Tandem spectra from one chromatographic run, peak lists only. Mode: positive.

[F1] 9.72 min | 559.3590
89.061 7
133.085 10
233.192 5
236.061 5
240.038 11
245.071 4
264.093 13
268.070 38
273.098 13
277.214 7
292.127 10
296.103 74
301.129 5
324.133 100
352.165 90
352.667 22
380.195 50
380.695 12

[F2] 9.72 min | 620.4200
87.042 6
89.061 33
121.066 8
131.070 13
133.086 100
165.091 14
177.113 52
209.120 13
211.133 7
221.140 9
233.191 17
259.208 7
277.217 95
278.220 10
321.247 27
491.285 25
603.411 64
604.413 19

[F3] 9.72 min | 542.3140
133.087 100

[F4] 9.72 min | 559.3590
133.086 7
212.008 7
236.060 4
240.040 16
245.067 4
264.093 15
266.092 3
268.069 45
273.095 4
279.133 3
292.129 10
296.101 74
301.129 7
324.133 100
352.163 92
352.666 23
380.195 51
380.697 18

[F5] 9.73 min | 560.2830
212.008 8
236.063 9
240.039 20
245.069 7
264.093 16
268.070 45
273.098 8
292.126 10
296.101 86
301.131 9
324.133 100
325.136 9
352.164 89
352.666 32
353.167 6
380.195 52
380.697 23
381.199 7

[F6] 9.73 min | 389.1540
156.977 19
186.958 11
188.986 100
189.983 33
190.005 10
190.987 14
201.011 11
217.019 22
220.994 50
221.993 21
250.026 11
261.032 20
275.081 10
303.075 14
317.091 25
319.081 17
334.992 11
361.086 15

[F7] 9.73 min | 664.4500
89.061 22
131.067 6
131.074 8
133.087 100
134.095 7
165.093 13
175.099 13
177.113 49
221.140 16
233.191 19
265.167 11
277.217 87
278.222 9
309.199 8
321.243 27
535.315 20
647.439 82
648.442 42

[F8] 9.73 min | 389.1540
156.979 11
179.976 9
186.964 9
188.988 100
189.983 42
190.982 10
215.023 14
217.018 9
220.988 9
220.998 27
221.993 16
248.955 9
249.031 10
261.034 11
303.080 12
305.020 8
317.092 23
336.982 10

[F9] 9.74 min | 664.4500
89.059 22
131.073 8
133.087 100
165.091 10
175.097 11
177.112 44
209.120 11
221.144 8
233.193 15
259.207 7
265.167 8
277.217 65
309.194 7
321.243 16
535.314 8
647.440 80
648.437 15
648.454 9

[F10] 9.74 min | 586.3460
89.061 82
102.068 54
133.084 100

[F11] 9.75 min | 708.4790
87.045 6
89.058 9
89.065 7
131.072 8
133.087 48
175.099 9
177.113 23
221.139 8
233.191 6
265.164 6
277.217 34
278.221 6
309.196 5
321.245 15
579.331 5
691.461 58
692.468 17
708.488 100

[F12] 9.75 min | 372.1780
135.117 8
140.001 16
171.132 7
172.011 100
173.010 21
181.006 7
193.031 9
200.046 16
204.019 41
211.018 10
222.037 9
225.049 8
240.052 11
269.004 7
281.127 13
319.062 8
320.079 8
331.242 7

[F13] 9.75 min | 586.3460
102.066 100
133.088 61

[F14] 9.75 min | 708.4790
87.044 5
89.061 20
131.069 10
133.087 69
165.092 6
175.100 11
177.114 35
221.139 13
233.190 13
259.207 6
265.165 6
277.217 51
303.233 6
321.243 22
353.214 6
579.343 9
691.466 100
692.469 38

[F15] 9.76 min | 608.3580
608.375 100

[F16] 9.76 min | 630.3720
393.139 100

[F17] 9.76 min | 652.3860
634.254 100

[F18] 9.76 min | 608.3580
133.086 100

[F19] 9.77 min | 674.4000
674.413 100

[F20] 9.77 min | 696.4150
133.088 1
696.425 100

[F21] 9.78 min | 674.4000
177.114 100

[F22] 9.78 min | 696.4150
177.119 100

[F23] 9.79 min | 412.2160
91.056 10
95.091 7
140.033 15
149.027 7
163.155 11
289.117 8
290.116 9
300.197 6
311.290 7
330.044 8
352.340 8
371.162 100
372.155 18
372.189 7
372.302 8
375.192 6
395.187 9
401.161 12

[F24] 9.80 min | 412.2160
81.077 7
109.104 9
121.105 17
149.023 7
173.133 8
289.115 18
297.040 23
302.229 11
311.310 9
352.293 8
354.220 8
371.161 100
371.176 19
371.261 11
372.153 17
372.171 45
376.280 7
394.280 8

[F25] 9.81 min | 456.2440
121.069 99
123.110 37
127.114 49
165.090 63
245.129 100
246.186 35
292.179 56
292.196 61
351.214 71
353.193 37
376.264 34
393.328 44
397.290 54
400.211 34
411.084 53
415.235 82
418.703 49
439.273 42

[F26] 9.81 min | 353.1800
69.071 76
97.108 60
98.962 45
112.033 51
126.140 62
137.141 69
139.110 58
143.056 45
153.053 73
162.886 62
182.115 51
182.123 53
188.112 95
194.166 60
249.107 100
254.866 51
312.229 56
313.213 73

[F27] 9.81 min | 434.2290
107.972 90
137.010 58
150.065 67
154.051 78
155.036 77
159.120 55
211.139 92
232.129 51
298.167 81
309.178 61
347.227 51
352.188 57
375.237 57
387.249 55
389.309 60
393.173 87
393.213 100
417.310 93

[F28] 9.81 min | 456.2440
93.070 35
122.073 45
129.053 48
132.883 39
147.122 58
149.108 34
166.060 52
246.152 37
265.136 48
315.134 65
326.299 82
361.779 64
374.164 65
374.359 40
396.299 45
396.342 48
416.226 100
421.232 33

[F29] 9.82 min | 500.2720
89.061 32
157.103 36
210.087 59
219.115 34
219.143 33
258.144 46
274.191 33
333.080 58
339.164 51
355.255 39
359.290 33
378.179 36
379.163 33
419.280 100
420.271 40
424.816 58
454.361 55

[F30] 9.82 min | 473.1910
145.019 7
171.007 6
189.019 10
195.059 13
221.145 6
301.139 100
301.154 48
302.144 8
350.170 7
350.184 6
351.167 6
365.237 7
369.198 11
369.221 12
372.178 11
413.191 22
413.209 15
436.281 12

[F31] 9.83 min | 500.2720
109.099 26
133.085 39
209.084 30
210.083 86
210.098 32
229.085 26
290.985 36
302.211 34
311.147 28
353.033 35
358.145 40
420.276 100
420.294 25
421.282 35
455.226 27
459.228 62
459.282 34
471.213 35

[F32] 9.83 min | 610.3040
157.089 37
157.099 38
163.116 37
219.123 65
265.139 50
301.078 55
313.142 38
318.172 99
357.262 100
371.157 53
411.375 46
469.353 64
470.371 75
552.299 38
552.333 55
567.351 41
572.774 40
593.340 70

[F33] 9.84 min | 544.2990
121.104 60
175.057 35
204.991 43
292.159 78
351.423 40
356.335 45
417.238 100
446.772 45
455.289 39
457.294 43
463.301 43
470.300 38
481.362 49
508.299 61
508.402 55
521.287 35
526.332 71
527.284 45

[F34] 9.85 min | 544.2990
179.072 23
193.159 21
212.078 26
220.132 24
265.217 34
269.806 27
351.170 24
371.148 22
371.168 100
387.136 22
424.311 21
443.214 26
456.285 24
481.313 31
503.297 68
503.918 39
507.330 22
527.241 31

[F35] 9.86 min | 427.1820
79.059 37
173.100 26
176.081 28
195.153 31
210.085 100
226.146 47
261.200 36
280.132 27
325.145 32
340.224 35
341.674 39
346.033 38
371.171 28
382.284 29
386.184 39
386.317 30
387.140 29
410.282 35

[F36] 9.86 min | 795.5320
89.026 1
89.059 1
133.089 1
165.093 1
209.115 1
221.106 1
255.158 1
265.125 1
277.219 5
321.250 2
397.203 1
441.237 1
626.764 1
671.231 1
691.485 1
779.482 4
779.515 1
795.543 100

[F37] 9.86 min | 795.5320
87.044 10
131.073 11
133.087 37
177.077 30
177.112 21
219.129 19
221.139 10
233.190 18
255.179 12
259.213 14
277.216 100
299.189 20
321.254 15
353.159 11
354.205 14
660.956 10
779.475 47
779.501 46

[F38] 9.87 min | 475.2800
201.178 13
206.226 19
374.270 15
395.164 14
415.280 21
429.291 23
431.260 12
457.291 100
457.315 37
458.295 50

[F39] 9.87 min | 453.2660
103.080 3
128.109 5
156.149 6
219.120 4
229.203 3
262.220 9
287.246 5
303.081 3
323.251 5
326.303 5
353.176 3
371.160 100
371.176 34
371.192 4
372.172 13
389.248 5
415.278 5
417.293 4

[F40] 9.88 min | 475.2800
83.085 21
175.132 11
183.048 16
203.159 17
275.154 26
352.173 11
352.186 15
372.816 14
387.312 12
413.316 22
441.186 15
457.284 53
457.307 100
458.300 33
458.345 12

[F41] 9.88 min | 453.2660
85.100 3
110.041 4
163.151 3
190.128 4
224.962 4
252.853 2
277.216 3
285.091 3
311.233 3
326.300 3
326.317 3
328.157 3
337.243 3
355.748 3
371.166 100
372.166 14
372.181 3
395.225 3

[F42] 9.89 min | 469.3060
95.085 14
187.158 7
189.167 40
205.163 16
217.161 18
219.142 7
233.156 17
235.171 14
271.205 12
317.217 12
371.161 9
380.258 8
405.315 34
423.326 100
424.326 28
429.212 11
451.321 42
452.333 8

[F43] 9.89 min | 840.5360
89.032 14
89.058 12
115.077 13
133.087 83
175.097 16
177.121 24
219.121 16
233.192 22
235.143 26
277.220 63
298.190 13
353.187 12
605.367 16
782.141 12
823.481 34
823.504 100
823.531 39
824.513 48

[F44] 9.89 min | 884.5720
89.056 21
131.069 34
133.083 27
133.092 19
133.099 29
177.112 35
211.135 22
221.116 18
277.222 34
321.247 30
353.211 28
573.309 18
770.708 20
801.485 18
845.563 24
867.521 100
867.554 84
868.536 60

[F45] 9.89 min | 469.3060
119.087 8
187.149 6
189.164 24
207.170 6
213.166 7
217.159 14
233.147 8
233.160 19
235.171 17
253.193 5
371.159 11
405.317 14
405.335 6
406.318 9
423.323 100
424.323 5
424.342 11
451.322 26

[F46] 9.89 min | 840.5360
89.060 7
131.072 3
133.083 8
133.090 15
165.091 4
177.113 9
277.214 10
278.216 4
309.152 5
321.238 3
353.185 7
711.365 4
711.400 4
823.503 17
823.539 4
824.506 16
824.550 3
840.525 100

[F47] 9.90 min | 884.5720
133.088 7
175.103 2
177.119 2
221.108 2
253.155 1
277.219 4
321.249 1
322.251 1
365.270 1
397.195 1
471.355 1
529.306 2
573.325 1
867.532 13
867.578 1
868.522 2
868.548 2
884.563 100

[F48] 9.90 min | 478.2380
89.064 40
156.061 44
217.102 38
217.154 41
251.145 65
256.006 35
257.239 35
297.078 42
389.257 52
396.258 86
420.236 74
420.251 35
437.116 46
437.271 100
450.965 42
469.845 59

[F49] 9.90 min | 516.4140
91.051 2
117.069 2
117.087 2
177.142 3
213.051 3
251.134 5
258.221 3
320.194 4
371.348 2
396.277 2
433.240 2
475.299 3
475.319 5
498.430 100
498.459 8
499.171 2
499.430 21
499.455 7

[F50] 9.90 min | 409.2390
97.101 36
133.091 21
137.102 39
145.104 45
204.180 26
210.181 100
228.211 24
228.225 25
230.209 43
238.259 63
275.124 24
314.159 30
322.239 34
350.251 26
368.206 22
369.248 43
387.219 22
392.264 27

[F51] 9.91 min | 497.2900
89.061 56
117.090 37
121.069 46
121.074 76
133.086 100
168.037 49
233.193 34
268.311 48
279.105 40
297.084 41
334.170 47
408.232 49
419.291 55
441.209 39
445.832 41
451.225 63
454.385 35
493.305 53

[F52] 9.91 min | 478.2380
261.145 95
420.247 100
422.204 99

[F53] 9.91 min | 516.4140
123.086 6
133.091 6
211.124 5
255.179 6
304.697 6
318.283 8
353.137 8
358.207 11
390.219 5
394.141 5
406.205 8
461.289 6
475.325 10
476.293 7
498.336 12
498.433 100
499.424 16
499.436 41

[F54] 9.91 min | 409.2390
81.071 24
87.979 23
123.122 90
185.133 27
195.139 38
209.200 29
236.171 28
239.162 32
270.217 25
281.300 25
282.201 36
310.142 28
311.280 46
326.198 100
346.130 26
368.209 66
381.245 38
391.341 28

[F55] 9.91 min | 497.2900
89.063 55
95.049 29
123.953 70
144.074 91
144.083 30
153.070 37
166.085 48
166.101 31
287.272 40
289.218 33
326.123 29
333.142 100
407.210 49
419.280 93
451.222 58
451.241 30
462.333 28
479.277 46

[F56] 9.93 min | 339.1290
81.029 26
114.094 30
121.108 21
142.937 100
169.922 19
177.082 19
177.091 26
182.117 37
204.186 19
240.192 31
245.114 18
255.210 27
267.135 37
284.179 23
294.286 22
298.226 27
299.241 19
321.220 19

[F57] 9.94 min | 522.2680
105.070 100
133.089 34

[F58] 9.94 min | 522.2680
80.055 17
105.069 100
133.084 20
149.092 18
296.258 29
364.094 22
481.365 24

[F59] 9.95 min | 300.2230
57.073 9
90.052 19
90.058 44
95.089 20
96.086 10
105.069 7
109.101 8
119.087 13
128.062 27
143.088 100
157.106 14
163.073 5
171.081 8
197.144 9
202.162 6
213.164 18
241.090 7
241.164 6

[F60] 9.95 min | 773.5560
59.043 6
59.050 13
101.097 3
115.076 12
117.091 100
118.093 5
159.138 3
160.139 3
175.132 56
175.144 9
176.136 3
233.175 28
233.184 11
407.299 3
585.316 5
600.306 3
615.347 7
733.438 3

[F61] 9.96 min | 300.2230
90.055 58
97.066 19
110.107 21
115.051 14
128.062 15
129.078 33
133.111 35
143.087 71
156.103 15
157.103 100
158.096 36
163.116 18
167.081 14
171.116 61
171.124 38
199.158 15
213.167 17
241.160 16

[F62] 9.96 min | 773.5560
59.048 12
99.081 3
115.081 4
117.091 100
118.093 6
159.142 3
175.133 58
176.138 7
231.161 3
233.176 25
291.236 3
292.252 3
349.263 3
600.310 4
614.361 3
614.841 3
615.834 3
733.337 5

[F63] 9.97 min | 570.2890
105.068 97
271.157 100
338.158 90

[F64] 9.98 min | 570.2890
105.072 83
296.233 100
410.192 34
462.277 43
518.274 60

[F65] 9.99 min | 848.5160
89.058 7
89.067 5
105.068 4
133.086 25
175.096 4
177.114 13
225.127 9
227.131 3
265.171 5
313.187 3
373.211 9
373.230 5
727.425 10
727.451 4
728.431 5
831.492 43
832.495 25
848.517 100

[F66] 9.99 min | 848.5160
89.059 6
105.071 6
133.086 19
175.095 2
177.108 4
177.119 6
225.129 6
251.142 4
309.193 3
313.180 3
373.219 15
374.216 5
417.237 3
727.429 10
728.448 3
831.491 36
832.498 17
848.517 100

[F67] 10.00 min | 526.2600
105.072 23
227.201 100

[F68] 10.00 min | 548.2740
105.070 100

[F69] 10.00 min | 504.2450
105.070 50
105.076 27
381.119 18
422.149 59
423.108 24
423.139 27
423.152 19
424.150 100
451.728 18
452.240 22

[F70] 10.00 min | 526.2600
105.072 40
227.197 100
227.210 57

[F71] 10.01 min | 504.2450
105.067 31
105.074 82
381.119 34
387.234 24
422.149 50
424.148 100
498.338 25

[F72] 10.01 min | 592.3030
592.321 100

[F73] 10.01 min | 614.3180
227.202 100

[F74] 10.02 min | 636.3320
636.347 100

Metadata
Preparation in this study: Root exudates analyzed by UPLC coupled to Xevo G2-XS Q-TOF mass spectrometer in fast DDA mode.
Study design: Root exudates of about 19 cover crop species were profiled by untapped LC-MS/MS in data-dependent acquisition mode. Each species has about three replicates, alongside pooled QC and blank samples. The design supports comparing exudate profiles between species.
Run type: pooled QC
Title: CoverCrop RootExudates LCMS/MS DDA
Tags: cover crops
